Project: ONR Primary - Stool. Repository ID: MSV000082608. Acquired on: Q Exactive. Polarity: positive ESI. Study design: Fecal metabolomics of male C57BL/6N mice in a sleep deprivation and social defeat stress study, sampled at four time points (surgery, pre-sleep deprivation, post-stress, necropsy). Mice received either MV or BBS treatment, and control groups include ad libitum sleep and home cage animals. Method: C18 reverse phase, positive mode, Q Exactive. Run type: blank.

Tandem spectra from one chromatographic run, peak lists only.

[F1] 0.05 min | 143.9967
mz,intensity
84.960,100
97.008,9
98.096,3
102.970,16
120.023,17
120.981,5
121.966,2
122.019,47

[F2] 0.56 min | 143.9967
mz,intensity
56.965,2
71.952,2
78.997,2
84.960,100
97.007,7
98.096,3
102.970,15
120.024,17
120.981,5
122.019,54

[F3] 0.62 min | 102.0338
mz,intensity
56.965,35
60.958,6
71.952,19
74.060,5
78.997,5
79.018,8
84.960,100
87.068,20
88.023,5
97.008,31

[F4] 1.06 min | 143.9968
mz,intensity
56.965,2
78.997,3
84.960,100
97.008,10
98.097,4
102.970,18
120.024,22
120.981,5
121.966,3
122.019,54

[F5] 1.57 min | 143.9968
mz,intensity
78.997,2
84.960,100
97.008,8
98.096,4
102.970,16
104.009,2
120.024,18
120.981,6
121.967,3
122.019,52

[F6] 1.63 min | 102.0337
mz,intensity
56.965,31
58.065,4
60.045,4
60.958,4
71.952,19
78.997,7
79.018,6
84.960,100
87.068,18
97.008,37

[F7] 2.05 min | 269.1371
mz,intensity
83.086,4
105.034,6
125.096,8
201.022,4
269.137,100

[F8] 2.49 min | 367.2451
mz,intensity
57.070,6
60.058,4
101.059,4
107.086,5
109.101,4
138.055,4
150.017,4
212.154,3
233.154,4
367.247,100

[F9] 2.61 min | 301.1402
mz,intensity
57.070,5
67.055,3
95.086,3
135.117,3
240.233,4
253.076,3
282.277,3
283.282,93
284.284,16
301.141,100

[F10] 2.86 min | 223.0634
mz,intensity
52.038,2
66.894,2
73.047,3
91.057,10
141.958,9
159.969,9
207.032,11
209.012,5
223.063,100

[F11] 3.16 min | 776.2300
mz,intensity
73.047,48
91.057,100
167.055,32
223.063,30
225.043,26
285.009,58
299.061,79
355.070,82
359.028,48
371.101,20

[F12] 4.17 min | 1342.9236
mz,intensity
57.070,7
276.221,6
305.151,6
383.142,10
439.203,44
495.264,100
551.327,47
607.391,41
663.452,48
736.429,6

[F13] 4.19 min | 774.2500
mz,intensity
73.047,51
91.057,100
167.055,26
225.042,24
285.009,64
299.061,64
355.069,93
359.028,44
371.101,25
429.089,18

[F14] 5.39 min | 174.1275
mz,intensity
132.081,14
174.127,100

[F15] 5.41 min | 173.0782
mz,intensity
53.909,4
75.041,6
90.112,5
132.080,8
173.079,100

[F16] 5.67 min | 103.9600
mz,intensity
58.066,17
60.081,16
62.929,100
101.979,7

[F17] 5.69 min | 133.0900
mz,intensity
64.928,10
83.896,5
86.097,5
89.002,67
89.060,100
90.001,9
98.007,39
117.960,7
118.967,5
123.964,6

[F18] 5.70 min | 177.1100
mz,intensity
88.022,16
89.060,100
134.071,14
136.087,49

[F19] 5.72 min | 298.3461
mz,intensity
54.640,4
67.148,4
98.741,4
113.191,4
137.733,4
156.565,4
197.601,4
243.332,4
282.280,17
298.346,100

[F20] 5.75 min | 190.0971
mz,intensity
107.060,28
108.056,8
125.071,10
148.087,44
149.071,9
149.082,20
149.108,7
172.086,21
173.083,7
190.096,100

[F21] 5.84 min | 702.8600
mz,intensity
90.977,53
158.964,59
226.951,100
362.926,11

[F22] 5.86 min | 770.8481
mz,intensity
85.972,3
90.977,44
140.023,2
158.964,47
163.981,2
210.050,2
226.951,100
294.937,3
342.375,3
362.927,17

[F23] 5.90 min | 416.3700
mz,intensity
85.101,3
124.969,3
283.263,12
297.245,7
297.278,100
298.284,4
308.816,3
341.354,3
416.375,25

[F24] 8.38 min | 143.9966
mz,intensity
79.018,3
84.960,100
97.008,7
98.096,4
102.948,2
102.970,16
120.023,18
120.981,4
121.966,4
122.019,49

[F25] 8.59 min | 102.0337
mz,intensity
56.965,25
60.958,5
60.987,4
71.952,19
74.060,4
78.997,10
79.018,4
84.960,100
87.068,7
97.008,48

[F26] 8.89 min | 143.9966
mz,intensity
56.965,2
71.952,3
84.960,100
97.008,8
98.096,3
102.970,14
120.023,19
120.981,5
121.966,3
122.019,50

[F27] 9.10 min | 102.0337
mz,intensity
56.965,25
57.070,3
60.987,6
71.952,19
74.060,2
78.997,9
79.018,4
84.960,100
87.068,7
97.008,45

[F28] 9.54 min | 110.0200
mz,intensity
53.039,3
67.054,4
77.999,16
81.034,7
87.004,100
88.004,10
96.009,9
97.009,4
100.024,4
105.003,3

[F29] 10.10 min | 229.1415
mz,intensity
55.481,3
63.606,3
75.307,3
88.730,3
151.483,3
195.365,3
197.477,3
209.228,3
229.141,100

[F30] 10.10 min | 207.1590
mz,intensity
84.960,100
102.970,13
115.964,2
120.981,5
125.986,18
143.997,23
149.059,5

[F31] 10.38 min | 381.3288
mz,intensity
108.875,3
129.048,16
145.043,25
363.320,4
381.329,100

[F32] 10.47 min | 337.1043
mz,intensity
57.023,3
79.885,4
81.972,3
102.033,3
218.867,3
299.062,13
331.276,4
337.105,100

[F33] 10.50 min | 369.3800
mz,intensity
58.065,4
71.086,4
95.000,4
259.840,5
262.069,5
324.325,100
325.332,6
369.384,66

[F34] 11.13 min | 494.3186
mz,intensity
57.070,32
72.994,6
241.056,6
244.216,6
253.042,60
309.103,45
332.917,6
365.167,100
421.226,13

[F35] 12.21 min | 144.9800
mz,intensity
62.929,20
103.956,11
121.966,100
144.982,3

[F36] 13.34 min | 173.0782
mz,intensity
53.357,4
54.339,4
60.011,4
60.321,4
61.423,4
66.556,5
74.505,4
120.663,4
162.717,5
173.078,100

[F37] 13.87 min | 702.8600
mz,intensity
90.977,47
158.964,61
226.951,100
227.953,2
294.936,2
362.927,15
469.872,2
620.956,2

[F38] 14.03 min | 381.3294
mz,intensity
129.048,22
131.027,5
145.043,23
381.330,100

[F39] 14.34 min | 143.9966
mz,intensity
62.929,15
70.013,10
79.018,54
84.960,100
88.023,23
102.970,18
120.024,8
120.965,17
121.966,71
122.019,86

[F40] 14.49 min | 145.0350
mz,intensity
62.929,4
84.960,15
97.008,8
102.970,3
103.955,2
104.008,3
121.966,21
122.019,100

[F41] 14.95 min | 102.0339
mz,intensity
56.965,20
60.045,3
60.958,2
60.987,2
71.952,20
74.060,3
78.997,9
79.018,4
84.960,100
97.008,40

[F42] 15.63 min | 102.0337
mz,intensity
56.965,25
60.081,2
60.958,2
71.952,21
74.060,5
78.997,11
79.018,2
84.960,100
87.068,2
97.008,56

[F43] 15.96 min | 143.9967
mz,intensity
56.965,2
78.997,3
84.960,100
97.008,9
98.096,3
102.970,18
120.024,20
120.981,4
121.966,3
122.019,47
